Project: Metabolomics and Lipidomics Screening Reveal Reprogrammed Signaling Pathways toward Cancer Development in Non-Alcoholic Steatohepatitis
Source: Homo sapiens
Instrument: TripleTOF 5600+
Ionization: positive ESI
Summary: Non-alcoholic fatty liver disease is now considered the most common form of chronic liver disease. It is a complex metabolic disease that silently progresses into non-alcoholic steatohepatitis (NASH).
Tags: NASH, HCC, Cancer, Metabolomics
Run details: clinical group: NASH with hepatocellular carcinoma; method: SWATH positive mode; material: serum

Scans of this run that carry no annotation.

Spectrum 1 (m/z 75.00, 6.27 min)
51.022 3
53.003 14
53.038 4
59.051 100
60.051 12
61.028 6
61.042 13
69.045 23
70.064 9
72.082 4
73.065 5

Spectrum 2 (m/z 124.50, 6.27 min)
58.066 100
59.050 29
59.073 33
65.038 37
72.081 20
77.040 27
80.050 17
91.055 47
93.060 17
115.053 18
117.058 39
118.066 53
118.087 96
119.089 19

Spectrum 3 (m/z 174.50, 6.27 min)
91.053 18
115.053 42
116.058 11
117.059 22
118.064 96
119.067 13
120.079 13
126.089 12
142.063 16
143.071 46
144.078 37
146.059 100
147.061 11
170.057 13

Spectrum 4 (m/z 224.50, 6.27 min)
115.053 22
117.058 26
118.064 72
130.063 20
132.079 27
142.064 20
143.071 33
144.080 43
146.059 100
147.063 15
159.091 21
170.059 16
188.070 69
189.075 22

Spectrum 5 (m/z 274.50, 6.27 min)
89.060 29
103.039 14
133.086 33
149.023 100
150.026 11
205.086 8
207.123 14
235.115 11
239.148 76
240.149 13
253.128 38
261.132 59
262.133 9
265.035 10

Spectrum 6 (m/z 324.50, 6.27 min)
159.089 50
175.099 45
201.032 46
243.043 48
249.062 98
263.149 44
265.033 100
281.011 44
303.145 75
305.067 84
305.151 52
317.112 70
319.139 46
321.148 53

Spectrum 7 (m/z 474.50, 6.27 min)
249.062 74
265.037 77
281.012 41
341.017 79
429.087 71
445.123 100
446.124 42
447.126 34
451.206 69
453.180 79
464.206 38
465.192 56
467.182 71
469.193 54

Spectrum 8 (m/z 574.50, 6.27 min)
188.066 33
205.096 30
249.063 36
265.034 88
281.008 93
313.068 35
527.291 44
558.268 72
559.270 40
560.258 31
561.277 54
563.263 30
569.291 100
570.297 38

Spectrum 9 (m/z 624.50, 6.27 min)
221.082 59
265.036 43
266.998 82
281.005 28
281.049 28
355.067 100
356.073 40
357.064 42
401.970 28
600.367 52
601.358 29
610.181 59
611.174 54
612.315 31

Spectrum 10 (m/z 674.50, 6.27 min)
249.063 62
265.037 76
281.012 70
475.134 66
491.129 64
549.051 88
654.393 77
655.268 58
655.378 100
657.242 90
659.250 71
660.221 71
661.425 74
663.194 90

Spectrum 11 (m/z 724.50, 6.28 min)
243.058 73
265.032 57
281.013 100
701.227 89
702.227 66
703.286 63
705.351 71
711.150 66
716.352 63
717.154 80
718.179 74
718.718 67
719.041 91
719.383 61

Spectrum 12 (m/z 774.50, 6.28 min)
265.038 79
281.012 95
549.069 32
717.176 25
750.438 27
751.442 35
754.309 31
757.328 39
758.240 31
759.239 100
759.381 49
760.219 55
760.376 59
772.476 28

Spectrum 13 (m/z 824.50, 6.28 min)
243.052 31
265.034 38
281.005 100
572.901 34
701.202 20
791.875 85
808.439 25
810.435 56
813.848 61
814.351 28
816.428 44
817.403 28
817.819 19
818.378 28

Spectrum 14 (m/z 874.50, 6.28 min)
265.032 45
281.006 73
733.112 46
850.761 42
852.828 78
854.360 100
861.397 58
863.400 44
864.371 92
864.920 44
865.088 50
867.010 39
870.375 62
870.430 72

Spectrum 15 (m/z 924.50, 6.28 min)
281.010 89
902.818 37
903.436 57
907.023 57
907.126 38
907.226 100
908.317 72
908.802 44
910.255 38
912.010 38
914.379 47
916.422 47
916.768 38
922.039 48

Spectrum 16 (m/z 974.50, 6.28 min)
281.012 34
791.886 32
956.690 33
956.814 48
957.450 57
959.033 37
959.452 44
959.940 41
965.415 28
966.321 28
966.440 100
966.955 44
967.336 29
968.426 37

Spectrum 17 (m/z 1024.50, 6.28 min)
243.055 47
265.037 43
281.012 100
567.054 26
717.182 26
735.140 39
813.888 35
829.832 46
1004.460 39
1007.806 29
1014.946 51
1017.553 31
1018.189 39
1020.429 24

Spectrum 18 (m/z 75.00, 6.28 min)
51.022 5
53.001 12
53.038 3
55.053 6
56.050 8
58.996 5
59.048 100
60.046 5
60.076 6
61.036 10
65.040 6
69.043 16
70.063 6

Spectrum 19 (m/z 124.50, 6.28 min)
58.065 39
59.050 28
59.073 15
65.039 15
70.065 15
73.065 16
77.038 16
89.039 8
91.053 25
115.052 12
116.072 8
117.056 32
118.086 100
121.028 9

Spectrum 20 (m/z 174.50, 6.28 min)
91.053 20
115.054 47
116.057 10
117.058 24
118.065 100
119.068 16
120.080 9
126.090 10
142.065 14
143.072 53
144.080 38
146.059 82
147.062 11
170.060 16

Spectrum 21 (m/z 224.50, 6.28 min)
115.054 19
117.060 19
118.064 90
130.065 18
132.081 28
142.066 15
143.073 31
144.080 46
146.060 100
147.063 19
159.092 26
170.060 19
188.070 72
189.074 30

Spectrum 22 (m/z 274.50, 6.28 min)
89.060 25
103.038 12
131.070 8
133.086 38
149.022 100
150.027 9
177.111 10
207.122 17
239.148 78
240.152 13
253.128 37
261.132 73
262.136 12
265.033 15

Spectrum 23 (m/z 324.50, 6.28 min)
87.043 32
159.091 45
175.095 35
249.060 79
263.150 33
265.036 100
281.012 51
303.145 54
305.064 43
305.156 56
309.128 35
317.111 63
319.130 52
321.146 56

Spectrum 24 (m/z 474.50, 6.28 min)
249.062 100
265.038 84
281.011 39
341.022 66
429.090 52
445.122 77
446.121 33
447.120 36
451.198 70
452.200 31
453.176 73
464.224 28
467.192 49
469.185 30

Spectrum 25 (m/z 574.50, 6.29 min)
265.032 44
281.009 54
555.238 40
557.210 52
558.275 53
559.198 28
559.260 63
560.256 26
561.291 25
562.275 30
569.214 33
569.291 100
570.286 38
571.189 39

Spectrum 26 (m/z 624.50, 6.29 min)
221.085 27
265.032 16
355.069 72
356.070 26
357.066 13
549.065 12
601.206 13
607.242 16
610.177 100
611.181 76
612.184 40
613.187 27
614.156 14
617.404 14

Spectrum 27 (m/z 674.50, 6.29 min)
249.061 100
265.037 66
267.027 32
281.010 64
341.019 66
416.216 28
429.094 43
453.129 37
475.123 38
476.147 44
493.104 44
645.359 50
655.362 63
659.436 55

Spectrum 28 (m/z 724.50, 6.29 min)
243.054 51
265.038 64
281.009 82
701.212 96
702.245 63
705.024 79
705.342 54
711.178 92
712.361 61
713.338 69
714.371 75
717.178 90
718.190 100
719.385 72

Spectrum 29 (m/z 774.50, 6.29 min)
243.053 30
265.038 42
281.009 100
565.030 26
701.218 27
753.263 22
753.360 26
759.210 32
759.357 33
760.200 41
760.909 22
766.431 22
767.421 24
768.433 19

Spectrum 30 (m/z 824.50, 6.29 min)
265.034 27
281.010 81
551.508 28
565.042 38
791.882 100
801.091 27
809.067 42
809.442 30
813.379 43
813.868 61
814.878 24
816.410 32
817.443 34
821.735 28

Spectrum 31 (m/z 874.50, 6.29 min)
243.049 69
281.010 87
740.911 61
850.770 54
852.088 57
852.801 57
854.365 100
855.357 51
861.399 57
866.781 52
867.028 55
869.381 68
870.366 98
871.366 52

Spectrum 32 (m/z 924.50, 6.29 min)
243.052 83
281.009 92
282.011 74
717.065 73
852.332 70
904.401 100
906.263 96
906.888 82
907.448 86
909.122 73
910.251 82
910.969 82
922.024 69
922.962 82

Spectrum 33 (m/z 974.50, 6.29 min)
265.039 47
281.007 100
565.043 43
701.211 45
719.196 70
791.870 65
957.010 62
964.868 90
964.965 41
965.915 72
966.424 45
967.346 83
971.485 71
972.454 71

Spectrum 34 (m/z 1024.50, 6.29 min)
281.009 66
813.871 61
831.830 44
1000.691 48
1000.932 68
1001.235 73
1002.032 48
1002.690 100
1005.235 75
1009.745 49
1010.924 68
1013.149 68
1015.803 65
1017.484 57

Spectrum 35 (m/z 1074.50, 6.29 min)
243.055 68
281.007 100
565.037 38
749.144 32
1032.797 38
1053.330 38
1053.849 57
1056.532 38
1058.040 33
1058.433 86
1060.851 38
1062.765 71
1065.465 38
1068.034 29

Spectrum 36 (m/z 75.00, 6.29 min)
53.001 28
53.037 6
58.869 12
59.048 100
61.038 7
65.038 6
69.043 31
71.051 5

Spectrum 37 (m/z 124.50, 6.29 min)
55.054 12
58.064 50
59.047 30
59.072 13
65.038 29
72.081 10
73.064 24
77.039 11
84.041 11
90.044 12
91.053 31
115.054 16
117.055 23
118.083 100

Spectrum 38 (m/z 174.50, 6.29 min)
91.055 16
115.055 36
116.058 9
117.058 17
118.066 100
119.069 14
120.082 9
126.093 8
142.066 11
143.074 43
144.081 33
146.061 77
147.063 14
170.061 16

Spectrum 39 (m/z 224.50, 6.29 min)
115.053 23
117.057 23
118.064 74
130.064 20
132.080 26
142.064 15
143.071 36
144.079 44
146.059 100
147.062 36
159.090 23
170.059 18
188.069 64
189.073 28

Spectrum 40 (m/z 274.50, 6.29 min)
89.060 27
103.040 14
133.086 38
149.022 100
150.024 11
177.113 11
207.122 15
235.117 11
239.148 88
240.152 18
253.127 44
261.130 81
262.132 12
265.034 15

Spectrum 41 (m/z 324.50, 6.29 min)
87.045 47
159.092 43
175.098 37
188.070 37
249.062 70
263.146 38
265.035 100
281.010 42
303.139 39
305.062 56
305.152 49
317.114 70
319.122 56
321.149 39

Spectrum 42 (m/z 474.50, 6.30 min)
249.060 88
265.037 94
341.017 73
429.086 79
430.090 40
445.119 94
446.123 45
447.117 36
451.207 100
452.207 43
453.176 79
464.222 39
465.192 46
467.182 93

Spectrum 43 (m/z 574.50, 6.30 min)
265.035 21
281.006 35
553.223 26
555.214 20
557.223 46
558.277 37
559.255 58
560.264 25
561.262 47
565.039 23
567.210 21
569.284 100
570.286 24
571.232 22

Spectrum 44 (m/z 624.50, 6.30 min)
221.085 22
265.034 20
281.011 25
355.070 45
356.076 29
357.066 16
577.527 17
610.186 100
611.186 73
612.191 54
613.194 29
614.394 15
615.222 15
617.412 46

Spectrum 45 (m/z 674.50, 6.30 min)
249.060 50
265.036 82
281.010 51
429.095 56
430.082 57
475.139 90
491.110 50
652.354 44
653.403 52
655.362 100
657.384 94
658.342 46
658.439 50
659.432 69

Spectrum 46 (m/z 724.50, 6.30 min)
243.057 20
249.063 40
265.034 47
281.007 100
297.087 19
701.213 67
702.266 32
704.328 27
705.367 25
706.383 28
712.504 21
717.184 59
718.161 24
718.347 24

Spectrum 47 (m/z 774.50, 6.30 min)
249.064 31
265.038 100
281.010 89
283.016 69
505.074 33
549.054 50
711.173 45
750.466 41
752.914 46
757.338 31
758.213 38
759.236 44
759.374 46
766.425 49

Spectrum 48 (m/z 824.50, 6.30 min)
281.009 100
491.107 31
565.048 41
695.218 31
717.206 30
791.890 99
792.911 41
808.393 40
813.367 40
813.856 51
816.409 68
817.413 81
819.372 40
820.885 53

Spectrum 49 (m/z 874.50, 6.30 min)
243.059 35
265.037 35
281.013 77
567.042 49
850.804 35
854.357 100
856.671 35
860.420 35
862.370 39
868.461 34
869.444 32
870.380 64
871.371 71
872.426 43

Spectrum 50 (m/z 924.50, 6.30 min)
281.010 89
565.039 60
717.196 53
900.775 50
901.060 59
906.885 76
907.023 100
907.262 60
908.383 70
909.026 46
911.398 47
914.433 46
914.952 60
917.239 53

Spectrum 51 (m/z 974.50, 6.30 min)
243.054 62
281.007 79
549.090 58
572.918 59
791.887 81
944.341 57
952.877 69
959.016 69
959.141 69
961.257 54
966.482 100
967.036 54
967.332 69
967.453 100

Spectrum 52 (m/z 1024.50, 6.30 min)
243.051 39
281.015 100
813.867 36
829.844 65
1001.473 43
1003.465 43
1005.450 49
1008.426 46
1012.432 37
1012.897 43
1017.534 65
1019.208 43
1020.925 56
1024.491 47

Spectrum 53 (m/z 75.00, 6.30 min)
51.023 5
53.002 19
53.040 5
55.054 4
58.026 11
58.067 4
59.050 100
60.047 15
61.031 17
65.035 4
67.055 6
69.044 6
72.083 6

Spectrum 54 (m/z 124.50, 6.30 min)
58.064 56
59.049 23
59.072 16
65.038 19
72.079 11
73.063 10
77.039 17
91.053 31
93.054 14
108.074 12
115.057 9
117.057 25
118.085 100
122.099 9

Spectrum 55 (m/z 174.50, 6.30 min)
91.055 18
115.055 41
116.059 10
117.061 28
118.066 98
119.070 15
120.080 11
130.067 8
142.066 23
143.073 51
144.080 37
146.061 100
147.064 15
170.061 19

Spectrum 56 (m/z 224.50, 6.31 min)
115.054 21
117.059 22
118.064 67
130.064 17
132.080 24
142.065 19
143.072 28
144.080 40
146.059 100
147.063 18
159.092 21
170.060 16
188.070 62
189.075 29

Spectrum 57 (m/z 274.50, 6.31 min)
89.058 34
103.037 13
133.084 42
149.021 100
150.025 10
177.110 11
207.120 20
235.115 10
239.147 95
240.150 16
253.127 43
261.130 79
262.132 15
265.034 14

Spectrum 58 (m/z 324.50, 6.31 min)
87.044 40
159.092 36
175.095 47
249.062 56
263.150 54
265.037 64
281.010 45
303.143 38
305.067 93
305.154 50
313.185 39
317.111 100
319.123 39
321.153 92

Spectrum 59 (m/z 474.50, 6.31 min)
188.070 39
221.083 37
249.060 83
265.035 69
341.018 76
369.120 39
429.086 55
445.119 76
450.201 35
451.207 76
453.166 98
464.213 46
465.195 59
467.184 100

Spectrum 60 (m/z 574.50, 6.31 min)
265.036 28
281.008 42
557.239 29
558.268 55
559.253 100
560.261 39
561.263 71
564.261 40
565.033 29
566.301 29
569.290 45
570.295 61
571.234 53
572.258 26

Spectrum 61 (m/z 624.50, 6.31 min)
221.086 17
265.037 26
281.007 23
355.067 70
356.076 18
602.318 25
609.214 23
610.181 100
611.186 58
611.265 28
612.184 47
613.194 30
615.378 23
617.400 44

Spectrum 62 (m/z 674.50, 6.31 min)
221.086 35
249.059 66
265.038 78
281.010 100
341.023 84
429.087 48
475.126 39
655.362 65
657.223 67
657.382 35
658.440 72
659.440 45
660.442 56
667.239 35

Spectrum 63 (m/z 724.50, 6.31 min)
265.034 49
281.006 75
549.062 53
701.218 51
702.218 100
707.284 75
713.852 45
714.777 45
715.352 62
717.171 50
718.181 47
719.355 52
720.274 59
720.327 56

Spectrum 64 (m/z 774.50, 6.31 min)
265.034 39
281.005 100
549.065 44
750.448 53
751.339 36
751.467 37
752.339 48
753.292 43
758.222 81
759.253 41
760.228 54
765.464 52
766.429 48
770.483 41

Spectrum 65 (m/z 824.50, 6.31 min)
281.014 100
565.046 40
701.198 41
717.188 47
791.885 89
803.395 33
806.433 81
810.457 48
814.402 33
816.417 39
817.420 65
818.410 70
821.315 37
822.320 43

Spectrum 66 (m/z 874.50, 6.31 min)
281.012 100
549.069 39
850.441 68
851.084 75
851.469 54
851.788 51
852.814 95
854.343 66
859.762 47
860.785 44
862.356 49
863.432 61
864.904 59
870.390 54

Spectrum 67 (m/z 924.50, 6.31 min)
243.051 44
281.009 100
549.064 49
567.051 34
701.191 51
903.732 41
904.873 39
907.235 39
907.428 46
909.037 35
909.465 35
919.781 35
920.504 35
921.268 43

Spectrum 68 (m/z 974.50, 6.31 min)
281.006 88
551.075 67
717.183 66
791.868 70
829.071 51
960.186 66
964.504 58
965.473 66
966.350 70
966.448 67
967.321 96
967.480 73
968.277 100
970.183 66

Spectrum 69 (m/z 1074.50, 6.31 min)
281.012 100
717.200 41
1052.707 54
1054.887 61
1057.469 77
1058.297 47
1058.871 35
1059.492 62
1065.687 31
1065.933 31
1066.793 31
1068.879 31
1069.491 31
1070.856 70

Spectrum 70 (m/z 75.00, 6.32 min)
51.023 3
53.002 13
53.040 3
55.057 3
56.049 3
58.029 10
59.050 100
60.049 11
60.078 4
61.034 22
63.996 3
69.045 9
70.067 5
72.082 5

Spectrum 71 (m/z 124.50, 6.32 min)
58.066 58
59.049 33
59.073 26
65.040 20
73.065 17
77.039 12
91.055 24
103.055 11
115.053 18
117.059 23
118.087 100
119.090 11
120.083 12
121.031 16

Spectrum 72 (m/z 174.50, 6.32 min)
91.053 16
115.054 32
116.057 8
117.058 18
118.065 100
119.068 12
120.080 9
142.067 12
143.073 40
144.080 31
146.061 87
147.064 11
149.025 8
170.060 18

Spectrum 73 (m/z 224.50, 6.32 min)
115.055 23
117.061 23
118.066 69
130.066 17
132.081 24
142.066 13
143.074 32
144.081 38
146.060 100
147.064 19
159.093 24
170.062 21
188.071 76
189.074 27

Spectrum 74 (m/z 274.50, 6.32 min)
89.059 16
103.038 8
133.085 24
149.023 100
150.025 9
205.084 7
207.120 9
235.121 6
239.148 54
240.150 10
253.127 24
261.131 56
262.135 9
265.035 11

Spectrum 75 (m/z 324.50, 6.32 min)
87.043 43
159.090 41
175.098 38
188.069 36
201.031 34
249.064 67
265.034 100
281.011 30
303.145 29
305.065 72
305.151 65
317.111 75
319.130 43
321.150 41

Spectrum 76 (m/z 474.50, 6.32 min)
249.062 73
265.034 69
281.013 31
341.017 100
342.019 26
429.088 59
445.117 78
446.120 42
451.210 45
453.174 73
464.216 26
465.191 45
467.186 83
469.188 34

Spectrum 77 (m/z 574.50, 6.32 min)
265.036 45
281.008 86
282.012 29
553.247 27
554.260 30
557.224 32
559.264 91
560.255 45
561.271 82
569.191 31
569.286 100
570.296 30
571.261 62
572.291 30

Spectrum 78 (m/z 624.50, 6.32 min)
221.084 14
265.034 12
281.005 13
355.071 57
356.070 18
357.074 13
602.312 19
610.185 100
611.185 59
611.298 13
612.190 33
613.194 28
617.400 15
618.410 15

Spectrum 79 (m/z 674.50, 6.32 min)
265.034 62
281.007 51
355.068 50
475.128 40
565.038 44
653.250 40
653.376 45
654.366 78
655.354 100
658.422 90
659.442 53
663.262 58
669.361 47
670.338 50

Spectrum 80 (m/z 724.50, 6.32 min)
243.054 41
265.037 39
281.008 100
491.093 43
608.744 40
701.202 56
702.214 45
705.042 82
706.400 43
708.341 39
711.414 48
714.336 69
717.306 56
722.301 55

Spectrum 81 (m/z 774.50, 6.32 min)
265.036 60
281.011 100
491.105 47
549.056 43
751.456 52
753.338 89
759.142 48
759.247 45
760.210 42
760.396 61
761.220 57
766.444 49
767.437 49
769.308 69

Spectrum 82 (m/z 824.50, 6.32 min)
243.054 45
265.035 36
281.010 100
717.226 73
791.874 51
803.400 28
804.452 47
805.730 28
808.852 33
813.824 50
816.421 73
817.422 54
819.385 28
821.353 33

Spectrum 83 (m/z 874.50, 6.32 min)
243.052 59
281.014 100
577.519 54
603.536 38
607.550 34
623.046 41
852.417 40
858.458 45
863.742 40
864.775 35
866.042 56
869.457 41
869.691 35
871.416 41

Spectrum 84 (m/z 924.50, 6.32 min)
281.008 100
549.077 39
551.051 42
565.039 60
717.167 74
829.197 55
904.853 43
904.982 43
905.442 47
906.761 54
907.245 43
907.988 57
909.331 50
910.498 86

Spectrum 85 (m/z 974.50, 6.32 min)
281.007 100
791.878 84
951.012 57
956.953 48
957.448 60
958.728 44
959.698 44
960.171 76
960.479 44
961.368 60
966.366 57
967.465 86
968.349 38
970.234 51

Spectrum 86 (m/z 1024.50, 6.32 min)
281.008 73
549.090 41
717.213 100
1001.196 59
1001.444 52
1001.871 37
1002.484 45
1004.890 79
1008.972 67
1012.871 52
1013.230 59
1014.489 37
1014.750 56
1020.499 37

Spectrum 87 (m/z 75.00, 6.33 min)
50.017 4
51.019 6
53.002 14
55.053 4
59.049 100
60.044 7
61.028 10
67.052 4
68.053 5
69.043 17
70.064 9
72.081 3
73.064 8

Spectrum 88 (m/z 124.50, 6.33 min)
58.066 67
59.049 39
59.072 26
65.039 26
72.082 13
73.065 26
77.040 22
79.055 18
91.055 28
93.061 15
115.055 31
117.061 29
118.066 35
118.087 100

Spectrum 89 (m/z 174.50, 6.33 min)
91.052 21
115.053 43
116.056 10
117.057 25
118.064 100
119.065 14
120.079 14
130.065 8
142.063 18
143.071 34
144.079 42
146.058 93
147.064 15
170.059 14

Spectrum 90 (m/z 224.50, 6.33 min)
115.056 19
117.061 21
118.066 52
130.067 18
132.081 24
142.066 18
143.074 29
144.081 41
146.060 100
147.063 25
159.092 23
170.061 18
188.070 74
189.074 27

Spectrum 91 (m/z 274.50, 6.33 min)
89.060 28
103.039 11
133.086 35
149.024 100
177.113 10
207.123 22
235.119 11
239.150 74
240.155 18
253.130 32
261.132 76
262.136 18
263.139 15
265.036 18
